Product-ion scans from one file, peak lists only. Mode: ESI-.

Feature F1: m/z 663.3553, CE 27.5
moz = np.array([145.0289, 663.3553, 117.0338, 119.0494, 146.0321, 163.0396, 118.0370])
rel_int = np.array([100, 52, 25, 7, 5, 4, 1])

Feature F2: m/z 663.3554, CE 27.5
moz = np.array([145.0288, 663.3553, 117.0337, 119.0494, 146.0320, 163.0394, 85.0283, 59.0126, 61.9871, 191.0197, 501.3241])
rel_int = np.array([100, 51, 26, 8, 4, 4, 3, 2, 2, 2, 1])

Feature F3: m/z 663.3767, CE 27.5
moz = np.array([59.0127, 471.3126, 89.0234, 71.0127, 101.0235, 119.0342, 179.0558, 113.0236, 663.3773, 483.3123, 161.0451, 85.0285, 472.3162, 143.0345])
rel_int = np.array([100, 86, 77, 70, 38, 32, 30, 27, 22, 18, 13, 12, 12, 12])

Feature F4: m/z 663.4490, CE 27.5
moz = np.array([59.0126, 603.4282, 60.0160])
rel_int = np.array([100, 1, 1])

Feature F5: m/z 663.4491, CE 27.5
moz = np.array([59.0126, 603.4308, 663.4517, 61.9871, 71.0128])
rel_int = np.array([100, 1, 1, 1, 1])

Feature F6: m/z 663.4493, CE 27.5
moz = np.array([59.0126, 663.4509, 603.4294])
rel_int = np.array([100, 1, 1])

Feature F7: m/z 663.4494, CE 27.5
moz = np.array([59.0126, 145.0288, 117.0337, 119.0494, 73.0283, 603.4269, 163.0397, 85.0284, 60.0159, 146.0322])
rel_int = np.array([100, 22, 7, 2, 2, 1, 1, 1, 1, 1])

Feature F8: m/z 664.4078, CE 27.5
moz = np.array([61.9872, 69.2484])
rel_int = np.array([100, 1])

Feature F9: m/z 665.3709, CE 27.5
moz = np.array([145.0288, 665.3707, 117.0337, 119.0494, 146.0324, 163.0395, 471.3110, 118.0369])
rel_int = np.array([100, 50, 23, 6, 4, 3, 1, 1])

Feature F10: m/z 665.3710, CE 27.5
moz = np.array([145.0288, 665.3707, 117.0337, 119.0494, 146.0322, 161.0238, 163.0394, 471.3130, 453.3023, 133.0287, 603.3697])
rel_int = np.array([100, 55, 24, 8, 4, 3, 3, 2, 1, 1, 1])

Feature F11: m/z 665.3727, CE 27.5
moz = np.array([161.0239, 665.3707, 133.0288, 59.0126, 61.9871, 135.0445, 145.0290, 487.3446, 162.0275, 137.0235, 179.0345, 134.0361, 178.0269, 485.3275])
rel_int = np.array([100, 88, 30, 17, 15, 13, 4, 3, 3, 3, 3, 2, 2, 2])

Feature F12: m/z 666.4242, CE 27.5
moz = np.array([61.9872, 59.0126, 60.0160, 61.0168])
rel_int = np.array([100, 10, 1, 1])

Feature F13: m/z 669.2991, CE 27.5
moz = np.array([211.1337, 397.1357, 415.1464, 59.0126, 71.0127, 89.0233, 101.0234, 119.0494, 609.2782, 183.1385, 113.0234, 212.1372, 163.0393, 235.0824])
rel_int = np.array([100, 62, 24, 21, 19, 17, 16, 12, 11, 8, 7, 6, 6, 5])

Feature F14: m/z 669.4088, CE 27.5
moz = np.array([669.4078, 71.0127, 101.0234, 59.0126, 85.0284, 507.3541, 113.0235, 73.0284, 89.0233, 119.0493, 83.0127, 111.0079, 345.3020, 99.0079])
rel_int = np.array([100, 29, 23, 20, 14, 11, 10, 8, 8, 6, 5, 4, 4, 3])

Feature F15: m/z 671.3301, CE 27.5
moz = np.array([671.3290, 152.0109, 108.0208, 109.0287, 373.2601, 153.0188, 85.0284, 209.1181, 71.0126, 171.1022, 225.1133, 59.0126, 95.0126, 374.2643])
rel_int = np.array([100, 62, 52, 36, 23, 19, 5, 5, 4, 3, 3, 3, 3, 2])

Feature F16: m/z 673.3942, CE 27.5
moz = np.array([278.1141, 329.1741, 209.1182, 347.1845, 325.2026, 307.1922, 260.1033, 71.0127, 207.1004, 197.1180, 227.1290, 127.0758, 221.0798, 123.0445])
rel_int = np.array([100, 86, 58, 58, 52, 43, 40, 30, 21, 14, 13, 11, 10, 10])

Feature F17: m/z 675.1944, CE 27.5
moz = np.array([289.0724, 223.0612, 208.0376, 109.0286, 149.0238, 164.0474, 245.0822, 385.1146, 125.0237, 203.0712, 123.0444, 137.0237, 205.0503, 193.0140])
rel_int = np.array([100, 65, 24, 22, 18, 15, 15, 15, 15, 13, 12, 10, 8, 8])

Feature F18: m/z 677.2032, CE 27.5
moz = np.array([677.2034, 641.2261, 555.1897, 481.1510, 293.2131, 61.9871, 642.2333, 540.1647, 572.1549, 495.1676, 59.0125, 556.1924, 482.1564, 539.1594])
rel_int = np.array([100, 19, 17, 13, 10, 6, 6, 6, 5, 4, 3, 3, 3, 2])

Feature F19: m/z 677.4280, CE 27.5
moz = np.array([59.0126, 223.1338, 617.4092, 71.0127, 73.0283, 78.9581, 677.4305, 96.9591, 145.0502])
rel_int = np.array([100, 4, 3, 2, 2, 2, 1, 1, 1])

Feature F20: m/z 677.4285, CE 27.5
moz = np.array([59.0126, 78.9580, 96.9591, 617.4088, 152.9951, 61.9873, 71.0127, 73.0285, 163.0611, 101.0235, 141.0168, 677.4354, 85.0285])
rel_int = np.array([100, 3, 3, 2, 2, 2, 2, 1, 1, 1, 1, 1, 1])

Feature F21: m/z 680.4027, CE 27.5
moz = np.array([61.9871, 309.2084])
rel_int = np.array([100, 2])

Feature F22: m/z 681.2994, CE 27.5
moz = np.array([223.1340, 397.1360, 59.0127, 415.1465, 621.2780, 71.0127, 89.0234, 101.0235, 195.1389, 205.1233, 125.0237, 113.0235, 69.0329, 224.1371])
rel_int = np.array([100, 73, 34, 31, 31, 26, 21, 20, 14, 11, 10, 9, 6, 6])

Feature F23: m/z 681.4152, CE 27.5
moz = np.array([61.9872, 59.0126, 558.3103, 277.2170, 78.9580, 640.2886, 614.5707, 437.0197, 598.8697, 310.8490, 71.0645, 51.0120])
rel_int = np.array([100, 12, 11, 11, 11, 10, 10, 9, 9, 9, 8, 8])

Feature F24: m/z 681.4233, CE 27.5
moz = np.array([59.0126, 621.4019, 61.9871, 622.4055, 71.0127, 101.0234, 85.0283, 113.0234, 209.1186, 487.3444, 73.0284, 197.1177, 83.0128, 645.3930])
rel_int = np.array([100, 69, 41, 14, 13, 7, 7, 5, 5, 5, 4, 4, 3, 3])

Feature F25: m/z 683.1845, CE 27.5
moz = np.array([207.0508, 117.0185, 353.0884, 163.0395, 119.0494, 167.0344, 291.0883, 59.0126, 335.0773, 189.0399, 235.0614, 329.0887, 123.0442, 89.0232])
rel_int = np.array([100, 76, 39, 28, 26, 13, 11, 9, 8, 6, 5, 5, 5, 4])

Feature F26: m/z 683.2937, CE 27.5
moz = np.array([149.0449, 163.0395, 59.0126, 295.0827, 131.0342, 119.0494, 145.0288, 150.0482, 85.0285, 88.9870, 135.0295, 164.0430, 135.0442, 117.0336])
rel_int = np.array([100, 35, 16, 15, 13, 13, 6, 5, 3, 3, 2, 2, 2, 2])

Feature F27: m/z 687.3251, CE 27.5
moz = np.array([687.3229, 168.0058, 125.0236, 149.9952, 124.0158, 120.9957, 169.0135, 123.0078, 151.0033, 225.1127, 97.0284, 59.0126, 137.0237, 69.0334])
rel_int = np.array([100, 65, 63, 31, 26, 19, 14, 8, 6, 6, 5, 4, 4, 4])

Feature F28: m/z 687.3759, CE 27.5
moz = np.array([471.3123, 483.3130, 437.3082, 59.0126, 472.3158, 71.0126, 101.0232, 209.1181, 487.3419, 453.3015, 96.9591, 515.2999, 197.1178, 225.1131])
rel_int = np.array([100, 19, 18, 17, 16, 8, 8, 7, 5, 5, 4, 4, 4, 4])

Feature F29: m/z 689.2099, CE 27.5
moz = np.array([481.1511, 178.9982, 151.0031, 499.1621, 455.1725, 209.1182, 482.1549, 125.0236, 437.1612, 425.1612, 453.1557, 171.1022, 107.0130, 192.0061])
rel_int = np.array([100, 26, 25, 20, 20, 13, 12, 11, 10, 9, 8, 7, 6, 5])

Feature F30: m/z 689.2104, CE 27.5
moz = np.array([499.1620, 481.1512, 209.1181, 645.2198, 151.0030, 178.9981, 225.1133, 171.1022, 315.0150, 455.1717, 207.1026, 478.0763, 125.0236, 243.1239])
rel_int = np.array([100, 93, 74, 72, 59, 48, 44, 31, 28, 27, 27, 26, 25, 23])

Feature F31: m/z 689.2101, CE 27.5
moz = np.array([481.1512, 499.1620, 151.0031, 178.9982, 315.0150, 478.0759, 453.1572, 287.0202, 209.1181, 482.1542, 125.0237, 316.0216, 298.0124, 259.0255])
rel_int = np.array([100, 38, 30, 24, 15, 12, 12, 12, 12, 12, 11, 10, 7, 7])

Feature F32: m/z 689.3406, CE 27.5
moz = np.array([689.3398, 209.1181, 225.1131, 481.1517, 499.1621, 207.1025, 171.1021, 478.0764, 243.1240, 315.0155, 151.0031, 645.2193, 181.1230, 99.0078])
rel_int = np.array([100, 69, 46, 30, 30, 27, 25, 22, 22, 21, 21, 20, 18, 17])

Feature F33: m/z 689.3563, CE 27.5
moz = np.array([467.2810, 59.0126, 101.0234, 73.0283, 485.2917, 71.0127, 481.2968, 468.2841, 449.2705, 83.0127, 497.2919, 463.2866, 83.0491, 509.2916])
rel_int = np.array([100, 45, 38, 33, 26, 24, 22, 18, 16, 11, 9, 8, 8, 8])

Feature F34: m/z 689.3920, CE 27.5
moz = np.array([485.3281, 486.3316])
rel_int = np.array([100, 14])

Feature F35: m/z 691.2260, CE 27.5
moz = np.array([289.0723, 109.0285, 125.0237, 245.0821, 123.0443, 203.0712, 137.0237, 151.0396, 205.0503, 290.0754, 97.0285, 179.0345, 161.0601, 187.0397])
rel_int = np.array([100, 26, 18, 17, 16, 14, 11, 10, 9, 8, 7, 6, 5, 5])

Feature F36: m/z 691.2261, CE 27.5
moz = np.array([501.1777, 178.9981, 151.0030, 125.0236, 673.2143, 502.1810, 427.1405, 483.1667, 193.0139, 107.0130, 647.2361, 487.3076, 169.0135, 59.0126])
rel_int = np.array([100, 40, 36, 25, 18, 14, 12, 12, 9, 8, 8, 6, 6, 5])

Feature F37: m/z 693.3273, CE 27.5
moz = np.array([211.1339, 209.1183, 693.3256, 227.1292, 295.2289, 59.0127, 447.2255, 415.1456, 61.9872, 78.9581, 96.9592, 253.0925, 235.0830, 397.1360])
rel_int = np.array([100, 63, 43, 20, 20, 19, 15, 8, 7, 7, 6, 6, 6, 6])

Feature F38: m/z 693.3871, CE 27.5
moz = np.array([489.3229, 490.3263, 471.3127, 407.2962, 427.3222, 439.2863, 443.3175, 395.2973, 59.0127, 459.3119, 408.2995, 472.3152])
rel_int = np.array([100, 15, 7, 5, 3, 2, 2, 2, 2, 2, 1, 1])

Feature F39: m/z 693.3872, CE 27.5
moz = np.array([489.3230, 119.0494, 490.3264, 163.0396, 59.0126, 393.2817, 675.2214, 209.1187, 443.3162, 531.1862, 71.0127, 471.3124, 96.9593, 227.1293])
rel_int = np.array([100, 13, 13, 10, 5, 4, 4, 3, 3, 2, 2, 2, 2, 2])

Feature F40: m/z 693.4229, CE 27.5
moz = np.array([59.0126, 487.3437, 488.3468, 529.3503, 121.0285, 165.0191, 71.0126, 61.9871, 73.0283, 96.9592, 85.0285, 89.0234])
rel_int = np.array([100, 66, 10, 2, 2, 2, 1, 1, 1, 1, 1, 1])

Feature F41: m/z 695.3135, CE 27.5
moz = np.array([59.0126, 695.3105, 78.9579, 61.9872, 60.0160, 80.9642])
rel_int = np.array([100, 39, 8, 1, 1, 1])

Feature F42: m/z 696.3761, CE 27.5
moz = np.array([61.9872])
rel_int = np.array([100])

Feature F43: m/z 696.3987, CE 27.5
moz = np.array([61.9872, 307.1923, 325.2029, 289.1815, 209.1175])
rel_int = np.array([100, 5, 4, 1, 1])

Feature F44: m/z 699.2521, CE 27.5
moz = np.array([135.0292, 297.0623, 75.0075, 179.0350, 89.0232, 161.0237, 401.1095, 297.0308, 59.0127, 125.0237, 72.9919, 298.0635, 455.3150, 167.0334])
rel_int = np.array([100, 31, 17, 8, 4, 4, 3, 3, 2, 2, 2, 2, 2, 2])

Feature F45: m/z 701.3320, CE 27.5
moz = np.array([701.3270, 223.1341, 61.9871, 211.1340, 171.1021, 78.9580, 59.0126, 205.1220, 459.2303, 585.4913, 202.7669, 73.9575, 311.2232, 54.9981])
rel_int = np.array([100, 98, 61, 50, 34, 34, 24, 19, 18, 18, 18, 16, 16, 15])

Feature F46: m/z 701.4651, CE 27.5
moz = np.array([211.1338, 61.9871, 212.1372, 183.1386, 209.1187, 59.0126, 96.9592, 193.1229, 489.3238, 237.1497, 135.0290, 71.0127])
rel_int = np.array([100, 28, 6, 5, 2, 2, 2, 1, 1, 1, 1, 1])

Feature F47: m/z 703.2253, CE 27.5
moz = np.array([499.3074, 507.1303, 703.2233, 539.1559, 151.0030, 481.1526, 193.0138, 685.2142, 178.9984, 525.1416, 557.1661, 451.1409, 313.0001, 125.0238])
rel_int = np.array([100, 74, 56, 42, 41, 39, 33, 32, 32, 31, 27, 24, 23, 23])

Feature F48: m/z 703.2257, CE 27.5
moz = np.array([229.1082, 473.1098, 453.1564, 239.0350, 185.1179, 295.0254, 485.1828, 326.0438, 425.1612, 631.2399, 151.0030, 193.0138, 125.0236, 391.1564])
rel_int = np.array([100, 70, 60, 39, 36, 28, 27, 19, 16, 14, 13, 11, 11, 10])

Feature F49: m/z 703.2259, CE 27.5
moz = np.array([453.1574, 229.1082, 473.1099, 239.0352, 295.0255, 185.1180, 485.1828, 425.1650, 151.0031, 326.0435, 193.0139, 631.2396, 178.9981, 125.0236])
rel_int = np.array([100, 94, 76, 44, 42, 39, 36, 20, 20, 18, 17, 16, 15, 14])

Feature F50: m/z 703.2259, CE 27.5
moz = np.array([229.1081, 473.1096, 453.1579, 295.0252, 239.0352, 185.1178, 485.1829, 326.0432, 151.0030, 425.1657, 499.3073, 193.0138, 125.0236, 178.9983])
rel_int = np.array([100, 82, 65, 40, 36, 35, 28, 18, 16, 13, 13, 12, 11, 10])

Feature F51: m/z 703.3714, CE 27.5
moz = np.array([499.3075, 451.2860, 500.3111, 452.2894, 469.2965, 59.0126])
rel_int = np.array([100, 45, 14, 7, 4, 2])

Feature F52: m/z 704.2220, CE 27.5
moz = np.array([61.9871, 59.0126, 558.1926, 644.2297, 484.1554, 557.1910, 575.1607, 483.1541, 498.1718])
rel_int = np.array([100, 14, 6, 4, 3, 2, 2, 1, 1])

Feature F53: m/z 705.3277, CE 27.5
moz = np.array([223.1339, 209.1183, 705.3268, 459.2249, 61.9872, 227.1292, 651.3387, 59.0126, 71.0125, 205.1226, 78.9579, 253.0929, 224.1374, 235.0827])
rel_int = np.array([100, 77, 60, 36, 29, 23, 12, 11, 10, 9, 9, 8, 8, 7])

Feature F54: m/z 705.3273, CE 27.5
moz = np.array([209.1182, 223.1338, 705.3265, 227.1286, 61.9872, 59.0126, 71.0126, 80.9640, 483.3094, 651.3422, 445.2087, 459.2244, 78.9579, 253.0927])
rel_int = np.array([100, 59, 59, 28, 20, 11, 9, 9, 9, 9, 9, 9, 9, 9])

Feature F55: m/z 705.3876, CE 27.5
moz = np.array([501.3231, 502.3267, 457.3336, 425.3071, 59.0126, 423.2918, 459.3126, 458.3347, 71.0126, 359.2747, 101.0235, 377.2865, 411.2909, 73.0282])
rel_int = np.array([100, 16, 12, 8, 4, 3, 3, 2, 2, 1, 1, 1, 1, 1])

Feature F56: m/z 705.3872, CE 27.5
moz = np.array([501.3231, 502.3267, 483.3125, 59.0126, 83.0491, 101.0234, 73.0283, 71.0127, 405.2796, 484.3158, 113.0236, 429.3016])
rel_int = np.array([100, 16, 14, 6, 5, 3, 3, 2, 2, 2, 1, 1])

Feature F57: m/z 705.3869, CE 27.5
moz = np.array([501.3232, 489.3232, 59.0126, 101.0235, 502.3264, 483.3178, 125.0237, 457.3338, 71.0127, 151.0029, 71.0491, 178.9984, 209.1181, 427.1786])
rel_int = np.array([100, 28, 26, 14, 14, 13, 13, 12, 11, 10, 10, 9, 8, 8])

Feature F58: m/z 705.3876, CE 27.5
moz = np.array([501.3231, 502.3267, 457.3336, 425.3071, 59.0126, 423.2918, 459.3126, 458.3347, 71.0126, 359.2747, 101.0235, 377.2865, 411.2909, 73.0282])
rel_int = np.array([100, 16, 12, 8, 4, 3, 3, 2, 2, 1, 1, 1, 1, 1])

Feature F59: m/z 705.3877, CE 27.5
moz = np.array([501.3231, 502.3267, 483.3125, 59.0126, 71.0126, 125.0234, 209.1183, 61.9871, 101.0234, 543.3325, 457.3325])
rel_int = np.array([100, 15, 4, 4, 1, 1, 1, 1, 1, 1, 1])

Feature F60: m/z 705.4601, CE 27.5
moz = np.array([59.0126, 209.1181, 277.2178, 210.1214, 278.2214, 83.0492, 253.0924, 163.1121, 71.0128, 165.1285, 101.0237, 60.0158, 78.9579])
rel_int = np.array([100, 78, 46, 5, 5, 3, 3, 2, 1, 1, 1, 1, 1])

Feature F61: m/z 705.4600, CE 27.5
moz = np.array([59.0126, 60.0160])
rel_int = np.array([100, 1])

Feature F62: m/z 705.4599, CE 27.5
moz = np.array([59.0126, 277.2180, 60.0158])
rel_int = np.array([100, 2, 1])

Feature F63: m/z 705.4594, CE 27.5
moz = np.array([59.0126])
rel_int = np.array([100])

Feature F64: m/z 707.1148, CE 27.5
moz = np.array([96.9591, 79.9563, 609.1476])
rel_int = np.array([100, 3, 1])

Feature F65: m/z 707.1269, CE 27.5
moz = np.array([575.0841, 419.0416, 178.9982, 151.0031, 707.1268, 576.0870, 125.0237, 96.9591, 557.0735, 363.0517, 569.0940, 107.0130, 137.0239, 391.0466])
rel_int = np.array([100, 80, 50, 39, 23, 16, 15, 15, 14, 14, 13, 13, 12, 12])

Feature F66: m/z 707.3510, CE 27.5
moz = np.array([309.2076, 59.0126, 415.1464, 197.1180, 291.1971, 397.1360, 71.0126, 89.0233, 707.3549, 101.0234, 503.3343, 209.1181, 310.2106, 501.3238])
rel_int = np.array([100, 28, 26, 26, 23, 22, 18, 17, 15, 14, 13, 10, 9, 8])

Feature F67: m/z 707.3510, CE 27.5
moz = np.array([309.2076, 59.0126, 415.1464, 197.1180, 291.1971, 397.1360, 71.0126, 89.0233, 707.3549, 101.0234, 503.3343, 209.1181, 310.2106, 501.3238])
rel_int = np.array([100, 28, 26, 26, 23, 22, 18, 17, 15, 14, 13, 10, 9, 8])

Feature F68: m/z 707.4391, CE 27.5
moz = np.array([211.1339, 277.2180, 253.0935, 212.1374, 183.1386, 278.2208, 447.2241, 152.9955, 69.8831, 78.9579, 59.0126, 71.0127, 101.0234, 69.8873])
rel_int = np.array([100, 59, 8, 6, 6, 6, 4, 4, 3, 3, 3, 3, 2, 1])

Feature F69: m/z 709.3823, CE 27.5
moz = np.array([505.3180, 487.3078, 506.3216, 59.0126, 135.0444, 179.0345, 488.3108, 71.0127, 547.3296, 135.0293, 504.3449, 73.0283, 101.0234, 461.3271])
rel_int = np.array([100, 28, 14, 8, 6, 5, 4, 3, 2, 2, 2, 2, 2, 2])

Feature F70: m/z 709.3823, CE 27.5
moz = np.array([505.3180, 487.3078, 506.3216, 59.0126, 135.0444, 179.0345, 488.3108, 71.0127, 547.3296, 135.0293, 504.3449, 73.0283, 101.0234, 461.3271])
rel_int = np.array([100, 28, 14, 8, 6, 5, 4, 3, 2, 2, 2, 2, 2, 2])

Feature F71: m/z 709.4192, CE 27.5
moz = np.array([487.3438, 59.0126, 488.3473, 649.3953, 469.3336, 61.9871, 71.0127, 709.4275, 101.0234, 89.0234, 650.3975, 135.0293, 113.0236, 85.0286])
rel_int = np.array([100, 41, 16, 10, 8, 4, 3, 2, 2, 2, 2, 1, 1, 1])

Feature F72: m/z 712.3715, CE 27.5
moz = np.array([61.9871, 649.3774])
rel_int = np.array([100, 1])

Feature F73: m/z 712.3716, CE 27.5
moz = np.array([61.9872])
rel_int = np.array([100])

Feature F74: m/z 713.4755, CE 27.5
moz = np.array([713.4752, 677.5016, 59.0126, 225.1608, 83.0491])
rel_int = np.array([100, 3, 1, 1, 1])

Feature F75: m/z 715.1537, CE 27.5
moz = np.array([463.0892, 316.0229, 271.0253, 317.0293, 287.0205, 464.0926, 270.0181, 151.0028, 178.9980, 147.0446, 259.0249, 214.0270, 165.0558, 242.0216])
rel_int = np.array([100, 74, 24, 18, 12, 11, 5, 5, 4, 4, 3, 3, 3, 2])

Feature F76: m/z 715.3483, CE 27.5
moz = np.array([517.3180, 715.3491, 518.3218, 469.2964, 197.0219, 451.2870, 407.2959, 499.3070, 487.3043, 120.0117, 59.0121, 96.9587, 465.0459, 135.0439])
rel_int = np.array([100, 24, 16, 12, 8, 5, 3, 2, 2, 2, 2, 2, 2, 1])

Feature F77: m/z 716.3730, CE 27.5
moz = np.array([61.9871])
rel_int = np.array([100])

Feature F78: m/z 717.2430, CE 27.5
moz = np.array([59.0126, 717.2429, 599.2158, 496.1391, 657.2220, 497.1456, 571.1841, 567.1891, 511.1624, 600.2198, 544.1599, 512.1714, 510.1548, 513.1798])
rel_int = np.array([100, 85, 30, 15, 14, 10, 9, 8, 8, 6, 6, 5, 4, 4])

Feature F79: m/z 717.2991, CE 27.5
moz = np.array([193.0502, 134.0365, 311.0778, 117.0184, 135.0291, 87.0076, 149.0599, 194.0532, 178.0270, 73.0284, 117.0335, 135.0400, 75.0076, 311.0423])
rel_int = np.array([100, 48, 28, 12, 9, 8, 6, 5, 5, 4, 4, 2, 2, 2])

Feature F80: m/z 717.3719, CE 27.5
moz = np.array([211.1338, 209.1181, 61.9871, 227.1286, 253.0925, 447.2222, 183.1387, 212.1375, 210.1215, 59.0126, 96.9590, 71.0127, 83.0492, 171.1020])
rel_int = np.array([100, 73, 17, 11, 7, 6, 6, 6, 5, 5, 4, 3, 3, 3])

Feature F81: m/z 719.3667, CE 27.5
moz = np.array([515.3021, 516.3056, 449.2704, 497.2917, 405.2805, 404.2727, 467.2820, 59.0126, 83.0491, 101.0235, 309.2227, 375.2690, 73.0284, 339.2346])
rel_int = np.array([100, 17, 12, 8, 7, 7, 6, 5, 4, 4, 3, 2, 2, 2])

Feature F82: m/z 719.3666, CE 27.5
moz = np.array([515.3021, 516.3055, 497.2916, 449.2704, 405.2808, 59.0126, 83.0492, 339.2334, 120.9956, 527.3018, 101.0235, 71.0126, 471.3138, 467.2815])
rel_int = np.array([100, 16, 9, 7, 5, 4, 4, 4, 3, 3, 2, 2, 2, 2])

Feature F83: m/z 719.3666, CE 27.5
moz = np.array([120.9957, 515.3024, 516.3057, 471.3125, 59.0126, 497.2917, 449.2698, 71.0127, 101.0235, 83.0493, 119.0497, 125.0236, 73.0285, 121.9996])
rel_int = np.array([100, 77, 13, 8, 8, 8, 5, 4, 4, 2, 2, 2, 2, 2])

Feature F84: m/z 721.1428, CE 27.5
moz = np.array([419.0415, 575.0839, 178.9982, 151.0030, 721.1420, 583.1104, 363.0515, 553.1001, 409.0570, 557.0733, 107.0129, 125.0236, 391.0462, 193.0140])
rel_int = np.array([100, 80, 58, 53, 43, 33, 21, 20, 19, 19, 18, 17, 17, 14])

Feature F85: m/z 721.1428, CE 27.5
moz = np.array([419.0416, 575.0844, 178.9982, 721.1423, 151.0031, 583.1107, 553.0999, 557.0726, 409.0574, 363.0522, 576.0875, 391.0463, 107.0129, 125.0236])
rel_int = np.array([100, 85, 51, 49, 46, 33, 23, 21, 18, 18, 17, 16, 15, 13])

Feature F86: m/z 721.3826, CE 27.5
moz = np.array([499.3076, 451.2862, 59.0115, 500.3112, 721.3860, 469.2955, 452.2894, 209.1181, 101.0218, 517.3196, 71.0114, 559.3264, 61.9859, 437.3082])
rel_int = np.array([100, 38, 18, 17, 17, 6, 5, 3, 3, 3, 2, 2, 2, 2])

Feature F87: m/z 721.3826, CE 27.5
moz = np.array([517.3182, 518.3216, 499.3080, 451.2868, 407.2966, 425.3064, 469.2960, 59.0127, 437.3075, 500.3137])
rel_int = np.array([100, 18, 8, 4, 3, 2, 2, 2, 1, 1])

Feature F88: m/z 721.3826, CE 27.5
moz = np.array([517.3180, 518.3215, 499.3079, 451.2863, 469.2971, 407.2963, 59.0126, 425.3089, 500.3109, 377.2863, 71.0491, 125.0235, 379.3015, 409.2754])
rel_int = np.array([100, 19, 7, 6, 4, 4, 2, 2, 2, 1, 1, 1, 1, 1])

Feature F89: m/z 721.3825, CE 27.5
moz = np.array([517.3177, 407.2962, 518.3211, 59.0126, 487.3081, 377.2852, 451.2862, 61.9871, 120.9956, 209.1179, 499.3079, 379.3010, 408.2987, 171.1018])
rel_int = np.array([100, 22, 17, 10, 5, 4, 4, 4, 4, 4, 4, 3, 3, 2])

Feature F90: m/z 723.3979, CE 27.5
moz = np.array([501.3229, 519.3260, 59.0126, 518.3212, 502.3264, 517.3180, 483.3130, 193.0502, 577.0900, 83.0492, 421.0475, 101.0235, 71.0127, 178.9982])
rel_int = np.array([100, 39, 36, 18, 16, 10, 10, 6, 5, 5, 4, 4, 4, 4])

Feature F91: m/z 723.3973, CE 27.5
moz = np.array([519.3334, 520.3369, 501.3231, 407.2959, 502.3265, 377.2856, 577.0912, 561.3429, 151.0031, 421.0462])
rel_int = np.array([100, 17, 11, 4, 2, 1, 1, 1, 1, 1])
